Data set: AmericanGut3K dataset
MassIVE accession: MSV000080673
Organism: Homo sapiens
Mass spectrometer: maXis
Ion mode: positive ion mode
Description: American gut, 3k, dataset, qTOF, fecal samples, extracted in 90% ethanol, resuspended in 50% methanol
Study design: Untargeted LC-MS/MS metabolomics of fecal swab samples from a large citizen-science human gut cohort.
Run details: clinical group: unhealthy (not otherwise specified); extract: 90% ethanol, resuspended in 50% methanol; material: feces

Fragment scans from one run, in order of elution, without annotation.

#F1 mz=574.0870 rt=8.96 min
mz,intensity
81.0309,30
117.0906,100
166.1292,15
175.1321,56
185.1272,18
186.1238,52
214.1185,15
222.2321,15
233.1733,43
255.1544,15
334.2440,22
371.2426,16
559.4685,22
572.0395,28

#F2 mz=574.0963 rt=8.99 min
mz,intensity
81.0329,13
101.0962,16
108.0867,17
117.0903,100
175.1330,51
186.1281,17
215.1423,21
233.1747,45
244.1646,16
292.2268,13
334.2390,18
557.4526,18
571.3747,20
571.4194,18

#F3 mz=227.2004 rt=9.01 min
mz,intensity
105.0712,7
166.0708,5
227.1989,100

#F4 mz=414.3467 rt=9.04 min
mz,intensity
111.1189,5
119.0908,12
150.0675,15
151.0753,100
152.0784,15
189.1292,6
191.1054,13
213.1840,8
296.1559,5
311.2792,6
313.2613,7
337.2605,6
412.3666,5
414.3450,71

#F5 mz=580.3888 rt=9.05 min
mz,intensity
117.0969,25
123.0503,11
173.1326,10
186.1272,12
223.1494,9
227.1947,18
244.1682,14
248.1630,9
255.2296,16
280.2661,10
282.2713,11
577.4178,10
577.9048,14
580.3876,100

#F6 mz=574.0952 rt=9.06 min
mz,intensity
81.0326,28
108.0853,27
115.0762,33
117.0902,100
175.1337,83
176.1388,20
186.1255,48
204.1602,17
215.1442,68
227.1983,23
233.1767,40
244.1613,18
389.3300,17
571.4391,35

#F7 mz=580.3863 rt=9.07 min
mz,intensity
81.0299,18
117.0905,23
227.1951,12
233.1740,15
244.1680,22
255.2374,32
279.2828,13
282.2858,13
299.2603,12
351.2188,16
353.2590,13
519.2537,12
559.4800,20
580.3860,100

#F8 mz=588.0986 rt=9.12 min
mz,intensity
87.0477,19
117.0899,100
157.1191,15
175.1314,68
176.1357,30
233.1728,19
334.2366,14
350.2378,20
366.2634,13
470.3578,17
498.6848,19
558.0076,24
586.0350,13
586.4598,20

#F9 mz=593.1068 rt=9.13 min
mz,intensity
81.0311,59
99.0807,26
117.0911,100
146.1063,20
175.1326,55
215.1448,43
233.1707,28
310.3098,29
313.2723,27
331.2227,23
337.2697,28
350.2603,25
447.3122,21
575.4991,27

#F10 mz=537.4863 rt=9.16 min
mz,intensity
115.9717,16
133.0843,16
224.0830,13
246.8186,13
252.2708,26
281.2946,19
282.2798,100
283.2697,35
299.3135,24
300.3163,17
327.1936,11
505.4687,12
534.3894,12
537.4896,74

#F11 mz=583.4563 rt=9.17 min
mz,intensity
115.0742,5
117.0893,11
146.1178,4
166.1387,5
175.1327,12
233.1767,5
281.2957,4
282.2807,6
530.4356,4
558.0250,8
580.5436,4
581.2849,5
581.4380,100
583.4579,77

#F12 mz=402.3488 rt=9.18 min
mz,intensity
121.0634,1
123.0445,3
136.0511,9
137.0594,21
138.0669,9
149.0598,1
149.0960,2
150.0665,4
151.0759,1
163.0737,2
177.0907,16
178.0932,4
191.1049,3
402.3489,100

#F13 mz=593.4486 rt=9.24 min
mz,intensity
99.0783,11
117.0908,69
118.0929,10
137.1045,10
146.1087,13
175.1325,100
186.1243,27
215.1485,13
227.1966,11
233.1737,35
234.1784,10
259.8440,11
291.2122,10
349.2511,16

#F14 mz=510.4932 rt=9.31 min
mz,intensity
75.0987,9
227.2005,13
236.2366,100
237.2391,17
254.2409,11
264.2666,37
265.2670,11
282.2855,22
492.4786,80
493.4791,23
494.4808,8
495.3923,10
508.5524,10
508.5923,9

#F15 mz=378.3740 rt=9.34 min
mz,intensity
127.1514,5
195.1157,8
196.1268,7
222.1420,9
227.2027,7
345.9808,6
378.3753,100

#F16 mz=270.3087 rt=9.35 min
mz,intensity
89.9753,100
134.9970,54
193.1971,62
249.8730,70
254.2476,89

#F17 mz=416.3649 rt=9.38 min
mz,intensity
117.0877,7
122.0685,10
135.1198,8
138.0695,7
151.0741,100
152.0769,15
164.0840,11
177.0879,13
205.1248,18
219.1313,12
339.2608,7
355.3545,8
414.3690,36
416.3682,77

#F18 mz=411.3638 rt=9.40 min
mz,intensity
94.0756,14
97.0647,38
98.1090,13
109.0693,14
115.0763,12
147.1208,14
151.0769,10
162.9076,11
295.2341,15
313.2496,11
323.2787,10
345.2883,12
409.2286,15
411.3658,100

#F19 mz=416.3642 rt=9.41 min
mz,intensity
123.0788,3
135.0806,4
150.0687,10
151.0748,72
152.0807,14
153.0836,5
163.0741,3
165.0881,5
176.0822,3
177.0916,5
191.1059,13
205.1236,4
414.3686,3
416.3634,100

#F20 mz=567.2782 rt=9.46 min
mz,intensity
227.1964,10
264.2682,9
265.2671,8
282.2776,73
283.2881,22
299.3051,21
309.3313,10
310.3077,100
311.3101,20
327.3405,18
438.3393,24
439.3585,16
565.3953,8
565.5710,65

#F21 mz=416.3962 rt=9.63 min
mz,intensity
81.0720,10
86.1047,9
95.0803,9
115.0549,9
119.0848,14
135.1155,9
145.1063,11
147.1181,9
151.0708,10
161.1324,17
173.0917,9
187.1489,14
188.9071,12
416.3907,100

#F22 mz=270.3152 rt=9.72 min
mz,intensity
85.1023,10
252.1946,8
270.3173,100

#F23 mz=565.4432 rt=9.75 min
mz,intensity
251.2432,6
282.2778,30
299.3018,9
309.3311,5
310.3090,36
311.3161,10
326.2704,12
327.3368,10
344.2820,5
517.3237,9
562.3315,7
562.3615,8
563.3260,9
565.4481,100

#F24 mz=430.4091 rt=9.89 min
mz,intensity
98.9772,32
107.0813,27
140.1574,45
165.0704,41
175.0783,40
175.1355,28
190.1681,27
215.1839,25
243.2046,26
280.2940,27
303.3009,29
313.1740,26
428.3083,100
428.4161,33

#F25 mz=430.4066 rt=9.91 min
mz,intensity
81.0723,14
95.0918,9
107.0868,7
123.1161,7
149.0581,8
165.0891,26
205.1582,7
219.1439,9
229.1555,7
243.2095,7
397.3924,13
428.2291,9
428.3273,8
430.4069,100

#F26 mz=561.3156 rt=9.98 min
mz,intensity
220.1779,9
255.1569,8
264.2784,15
265.2722,8
282.2744,17
288.0952,13
321.2877,8
325.3149,8
457.2733,12
514.3835,10
546.5101,10
559.3835,100
559.4987,17
559.5803,11

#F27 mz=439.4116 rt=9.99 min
mz,intensity
87.0423,31
89.0608,73
98.9847,66
202.1705,38
203.1223,33
271.2097,35
316.2179,22
359.3340,22
423.3777,30
436.3749,25
437.1653,29
437.1973,100
437.2422,62
437.3217,42

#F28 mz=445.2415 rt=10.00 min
mz,intensity
113.1301,4
139.0901,7
158.9976,5
179.1799,5
199.1799,5
357.1971,5
399.2282,12
400.2411,4
427.3567,4
442.3250,6
442.3857,7
443.2993,28
443.3354,21
445.2453,100

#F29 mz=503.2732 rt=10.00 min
mz,intensity
117.0539,10
285.2471,7
336.9850,7
341.2030,8
399.2299,9
400.2377,8
411.2753,10
458.2874,13
482.1811,8
500.3260,7
500.3894,7
501.3410,22
501.3858,11
503.2794,100

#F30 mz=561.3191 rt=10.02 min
mz,intensity
144.0649,4
264.2590,4
299.3053,6
310.3055,5
513.3340,5
515.2512,5
515.3425,7
516.3139,6
546.5276,12
547.5626,5
558.5183,6
559.3804,97
559.5251,18
561.3252,100

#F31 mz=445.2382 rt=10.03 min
mz,intensity
133.0859,7
149.0279,8
187.0401,4
225.0396,4
231.1363,5
341.1967,6
399.2378,21
399.3237,4
401.7982,5
426.3135,6
443.0099,5
443.2577,6
443.3257,39
445.2383,100

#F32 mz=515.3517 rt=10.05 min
mz,intensity
84.0452,7
87.0517,8
88.0786,10
95.0848,9
98.9862,9
138.9787,11
142.0285,7
153.0584,7
201.1241,7
213.0116,8
468.3603,8
513.5228,9
513.5464,9
515.3478,100

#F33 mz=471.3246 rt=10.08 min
mz,intensity
89.0602,5
121.0997,5
145.0201,5
194.1819,6
243.2095,5
284.8116,6
302.1396,9
453.3053,3
468.2610,4
468.4038,6
469.2024,4
469.3574,4
469.4307,3
471.3285,100

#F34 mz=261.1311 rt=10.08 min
mz,intensity
191.9465,8
203.1132,7
214.9936,10
261.1302,100

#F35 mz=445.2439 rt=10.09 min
mz,intensity
99.0830,6
121.0981,7
173.1379,10
225.0480,5
262.1065,8
284.0464,7
398.9810,4
399.2449,11
442.3735,4
443.3017,22
443.3304,27
445.2397,100

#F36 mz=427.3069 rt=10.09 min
mz,intensity
85.0283,10
119.0753,9
149.0978,8
165.0956,8
173.9665,10
175.1348,7
199.1129,12
219.1386,12
219.1725,9
235.1337,10
317.0553,10
334.1876,8
425.3287,6
427.3026,100

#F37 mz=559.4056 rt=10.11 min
mz,intensity
87.0449,80
124.0847,28
229.2025,28
319.3091,35
457.3289,29
458.3029,30
470.3207,31
510.9139,31
515.3187,29
519.2636,30
556.4182,46
556.8840,32
557.3604,43
557.5028,100

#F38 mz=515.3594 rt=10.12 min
mz,intensity
84.0422,100
98.9837,86
119.0824,25
173.0939,23
265.1599,44
284.3017,42
354.8087,35
469.3035,57
470.3231,30
507.8134,30
512.5255,36
513.1561,36
513.3932,43
513.4814,27

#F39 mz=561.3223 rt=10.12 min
mz,intensity
89.0591,5
124.0872,4
218.1178,5
282.2761,7
310.3134,13
398.3777,4
400.2521,5
458.2761,6
470.3153,4
515.3226,10
516.3163,6
559.3849,51
559.5220,16
561.3237,100

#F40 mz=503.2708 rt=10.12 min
mz,intensity
88.0465,21
110.0995,28
149.1358,28
158.0641,25
206.1200,29
278.1344,28
357.1918,34
399.2316,31
415.2285,43
456.4063,26
493.8959,26
499.3715,21
501.3403,91
501.3689,100

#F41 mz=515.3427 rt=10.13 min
mz,intensity
90.9787,62
134.0596,100
182.0684,72
251.1789,62
284.2714,74
327.1920,56
456.2584,67
469.3132,56
470.3125,49
512.2148,59
512.5164,51
513.2610,62
513.2939,69
513.3842,100

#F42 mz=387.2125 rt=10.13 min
mz,intensity
247.2408,33
275.2716,19
341.1917,100
371.2293,20
385.2576,36
385.2968,36

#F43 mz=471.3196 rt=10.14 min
mz,intensity
177.1098,100
195.1173,85
204.1765,61
244.1831,82
296.2061,70
413.2395,61
424.3322,85
431.7742,73
432.9667,88
450.4397,76
468.2496,58
468.3959,61
469.4120,52
469.4408,61

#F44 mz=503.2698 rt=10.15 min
mz,intensity
194.9947,38
227.0872,27
228.2406,29
263.2760,39
283.2533,36
347.1945,45
359.9023,36
457.2733,100
458.2837,30
458.4551,30
500.4492,38
501.3017,50
501.3454,85
501.4763,38

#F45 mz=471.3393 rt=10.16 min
mz,intensity
81.0757,62
95.0833,34
181.1413,61
269.1367,68
427.2862,43
433.0089,36
437.2424,36
468.2638,38
468.4245,100
468.5264,66
469.2493,41
469.3242,41
469.4154,36
469.4535,32

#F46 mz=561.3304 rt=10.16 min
mz,intensity
84.0423,6
105.0616,6
124.0856,8
170.0893,5
282.2805,9
309.2754,7
310.3054,16
399.2447,5
457.2991,6
558.4370,6
558.5190,7
559.3794,81
559.5165,12
561.3238,100

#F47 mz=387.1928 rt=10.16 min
mz,intensity
135.1149,34
149.1313,20
151.1449,18
167.1448,28
178.1560,25
189.1632,27
192.8834,30
206.0970,25
245.2309,19
273.2527,20
299.0128,18
341.1984,100
385.2548,52
385.2873,25

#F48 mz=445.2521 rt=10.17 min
mz,intensity
109.1010,28
149.0961,27
187.0356,40
208.0977,27
253.2590,27
302.0815,29
341.1799,19
399.2287,100
399.2755,38
443.2514,24
443.2801,55
443.3210,97
443.3522,65

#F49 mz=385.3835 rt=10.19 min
mz,intensity
83.0868,53
97.1025,61
135.1095,47
151.1403,51
193.1935,65
203.1423,59
205.1910,51
283.1490,76
338.3462,41
353.7155,69
383.1743,78
383.2695,100
383.3061,49
383.4377,92

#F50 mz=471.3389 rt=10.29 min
mz,intensity
163.1501,48
190.1757,64
211.8838,52
237.0181,36
271.9860,34
293.1334,52
307.0990,31
353.1457,40
366.8403,41
446.9797,36
453.2800,29
468.4275,100
469.3275,65
469.5593,41

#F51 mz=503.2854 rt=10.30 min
mz,intensity
198.0888,5
241.1040,4
256.2228,6
256.2604,5
353.2307,4
354.2447,7
399.2507,6
438.1959,4
457.2685,13
500.5359,6
501.3328,6
501.3706,8
501.3988,9
503.2852,100

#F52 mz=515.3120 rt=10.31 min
mz,intensity
254.1222,65
427.2682,50
456.2249,53
469.3016,100
489.8067,68
490.2513,53
513.3732,50

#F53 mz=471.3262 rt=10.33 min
mz,intensity
117.9599,6
183.0274,11
251.0509,8
315.1849,8
346.0690,7
371.1096,7
372.1228,7
468.3635,6
471.3273,100

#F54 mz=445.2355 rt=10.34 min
mz,intensity
307.2749,5
341.1783,4
342.1938,4
350.0458,5
352.6632,4
353.1776,6
354.1942,8
390.7068,5
391.2132,11
392.7106,5
399.2357,10
443.2901,13
443.3291,16
445.2390,100

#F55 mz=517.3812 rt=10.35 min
mz,intensity
103.0352,6
124.1129,6
285.1683,6
312.2950,6
363.1751,6
432.1575,6
468.2019,8
469.3059,14
487.3270,6
515.2499,9
515.3547,100
515.5356,7
515.7711,6
517.3747,7

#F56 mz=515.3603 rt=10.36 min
mz,intensity
98.9834,12
139.0370,7
150.0986,6
178.1000,9
183.0272,7
187.1411,6
239.1558,7
283.2595,7
327.2006,5
369.2185,7
389.2607,7
512.5271,7
513.3452,7
515.3539,100

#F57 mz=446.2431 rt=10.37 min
mz,intensity
149.0228,32
150.0330,47
155.1796,27
203.1466,28
247.0062,57
329.0687,28
331.2394,54
341.2000,29
379.9307,33
391.2061,30
399.2296,86
400.2967,37
443.2961,100
444.2677,32

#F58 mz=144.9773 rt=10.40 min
mz,intensity
102.0906,3
121.9652,100
131.9620,21

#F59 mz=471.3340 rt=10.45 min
mz,intensity
84.0438,6
148.1191,6
152.1147,4
311.1398,6
323.0856,4
377.1353,4
416.2372,4
420.0575,4
422.9643,4
425.3406,4
468.5563,6
469.2756,6
469.4380,6
471.3283,100

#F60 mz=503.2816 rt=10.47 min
mz,intensity
199.1076,6
261.1398,10
277.2762,6
369.2417,6
370.3252,6
457.2723,12
464.9528,5
486.4575,5
500.3659,7
500.5288,5
501.3375,20
501.3941,8
501.4867,7
503.2807,100

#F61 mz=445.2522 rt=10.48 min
mz,intensity
150.0869,14
199.1682,17
220.1098,16
256.2580,13
259.1889,18
285.1256,20
336.1897,18
381.3004,25
399.2344,34
400.2434,29
427.3497,15
429.4495,17
443.1909,14
443.3019,100
